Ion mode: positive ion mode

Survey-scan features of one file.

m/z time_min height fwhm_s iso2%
311.994 43.65 1.0e4 25 -
621.271 43.65 9.9e3 45 -
270.307 43.65 8.1e3 23 -
198.185 43.65 7.6e3 11 -
561.857 43.65 7.4e3 31 -
381.027 43.65 7.1e3 49 -
236.177 43.68 9.7e3 13 -
382.036 43.68 6.2e3 18 -
308.000 43.71 2.8e4 13 -
143.118 43.71 6.5e3 38 -
188.019 43.74 2.2e4 31 -
540.964 43.74 6.1e3 16 -
551.853 43.77 2.6e4 13 -
389.112 43.77 1.0e4 40 -
188.021 43.80 2.0e4 22 -
117.589 43.80 1.4e4 38 -
405.447 43.80 8.9e3 54 -
304.646 43.80 7.5e3 34 -
541.281 43.83 3.8e4 88 -
811.903 43.83 1.1e4 36 -
1118.763 43.83 8.3e3 16 -
463.130 43.86 2.6e4 128 -
309.997 43.86 2.3e4 54 -
1139.693 43.86 1.1e4 16 -
540.603 43.86 9.7e3 16 -
1140.573 43.86 7.7e3 13 -
324.206 43.86 7.5e3 25 -
266.232 43.89 3.2e4 23 -
382.029 43.89 2.9e4 18 -
189.019 43.89 1.4e4 20 -
345.282 43.89 1.4e4 22 -
363.181 43.89 8.3e3 14 -
188.019 43.92 2.5e4 27 -
308.000 43.95 2.6e4 18 -
468.441 43.95 2.6e4 9 -
376.022 43.95 1.6e4 18 -
541.615 43.95 1.2e4 13 -
378.018 43.95 1.2e4 27 -
117.589 43.98 1.4e4 34 -
609.238 43.98 1.4e4 22 -
